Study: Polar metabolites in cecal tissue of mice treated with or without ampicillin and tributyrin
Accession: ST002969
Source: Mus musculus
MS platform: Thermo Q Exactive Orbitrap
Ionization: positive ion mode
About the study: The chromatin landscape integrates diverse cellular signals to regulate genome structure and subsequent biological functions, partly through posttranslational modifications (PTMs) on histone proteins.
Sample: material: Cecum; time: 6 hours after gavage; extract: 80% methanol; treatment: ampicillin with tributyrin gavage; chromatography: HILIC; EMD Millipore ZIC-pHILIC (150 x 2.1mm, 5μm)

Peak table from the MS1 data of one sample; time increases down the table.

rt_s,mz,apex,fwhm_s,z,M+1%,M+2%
130,611.355,5.7e5,7,-,-,-
130,637.466,4.7e5,12,-,-,-
130,804.589,4.2e5,10,-,-,-
130,460.269,3.1e5,9,-,-,-
132,388.196,1.4e5,18,-,-,-
132,369.263,1.2e5,18,-,-,-
132,848.614,2.9e5,7,-,-,-
133,327.253,3.0e5,16,1,23,-
133,362.290,2.8e5,16,-,-,-
133,395.277,6.7e4,11,-,-,-
133,350.305,6.6e4,18,-,-,-
133,129.054,6.0e4,12,-,-,-
134,823.602,3.9e5,21,-,-,-
135,387.193,6.7e5,16,-,-,-
135,296.258,3.1e5,18,1,18,-
135,404.219,3.0e5,16,1,21,-
135,280.263,2.6e5,18,1,19,-
135,345.264,1.9e5,14,-,-,-
135,278.248,1.6e5,16,1,18,-
135,294.243,1.5e5,18,1,20,-
135,299.258,1.3e5,18,1,24,-
135,404.300,1.2e5,18,1,24,-
135,371.279,1.1e5,16,-,-,-
135,298.274,9.8e4,21,-,-,-
135,347.279,9.1e4,14,-,-,-
135,351.253,7.8e4,18,-,-,-
135,249.206,7.6e4,16,-,-,-
135,242.186,6.3e4,18,-,-,-
135,316.285,6.1e4,18,-,-,-
135,798.632,4.6e5,21,-,-,-
135,776.606,3.3e5,14,-,-,-
137,329.269,1.8e5,14,1,16,-
137,316.212,1.7e5,18,1,16,-
137,866.660,5.6e5,18,-,-,-
137,730.570,5.3e5,23,-,-,-
137,821.587,4.6e5,19,-,-,-
139,184.073,2.5e5,39,-,-,-
139,191.164,1.6e5,20,-,-,-
139,781.590,3.9e5,18,-,-,-
139,824.613,3.8e5,25,-,-,-
141,239.128,5.5e5,14,1,13,-
141,280.175,2.0e5,13,-,-,-
141,263.149,1.4e5,14,-,-,-
141,271.227,1.1e5,14,-,-,-
141,228.171,8.1e4,14,-,-,-
141,234.185,6.1e4,23,-,-,-
141,288.253,6.0e4,16,-,-,-
141,779.540,7.0e5,18,-,-,-
141,800.614,6.4e5,23,-,-,-
141,802.593,5.1e5,14,-,-,-
141,738.506,4.9e5,25,1,76,-
142,163.075,3.2e5,16,1,11,-
142,113.060,2.4e5,16,-,-,-
142,219.123,1.6e5,13,-,-,-
142,236.149,1.3e5,13,-,-,-
142,158.154,1.3e5,16,-,-,-
142,256.227,9.4e4,16,-,-,-
142,207.159,8.9e4,16,-,-,-
142,215.175,8.6e4,16,-,-,-
142,214.155,8.1e4,13,-,-,-
142,298.084,7.9e4,13,-,-,-
142,269.174,6.4e4,32,-,-,-
143,728.521,7.4e5,20,1,58,-
143,842.660,5.1e5,7,-,-,-
143,638.204,3.7e5,7,-,-,-
143,659.545,2.6e5,9,-,-,-
144,163.133,5.4e5,13,1,9,-
144,257.057,3.4e5,13,1,14,-
144,251.185,2.6e5,13,1,18,-
144,242.211,1.1e5,14,-,-,-
144,198.160,1.1e5,14,-,-,-
144,279.232,9.3e4,16,-,-,-
144,284.207,9.0e4,16,-,-,-
144,324.165,6.4e4,11,-,-,-
144,800.578,5.5e5,13,-,-,-
144,729.561,5.3e5,34,-,-,-
146,211.096,3.8e5,11,1,11,-
146,149.060,3.3e5,11,-,-,-
146,201.160,1.8e5,14,-,-,-
146,184.144,1.6e5,13,-,-,-
146,191.128,1.4e5,13,-,-,-
146,211.169,1.1e5,16,-,-,-
146,144.102,1.1e5,20,-,-,-
146,105.033,1.0e5,13,-,-,-
146,121.101,9.9e4,23,-,-,-
146,267.159,8.1e4,20,-,-,-
146,197.117,7.6e4,18,-,-,-
146,208.154,7.0e4,13,-,-,-
146,209.117,7.0e4,14,-,-,-
146,242.175,6.3e4,16,-,-,-
146,180.159,6.1e4,13,-,-,-
146,243.183,6.0e4,20,-,-,-
146,245.138,6.0e4,16,-,-,-
146,652.411,5.7e5,16,-,-,-
146,701.530,4.5e5,9,-,-,-
146,755.576,4.2e5,27,-,-,-
146,696.436,2.9e5,13,-,-,-
148,214.180,6.3e5,14,1,13,-
148,123.080,4.2e5,18,1,8,-
148,97.065,3.0e5,20,-,-,-
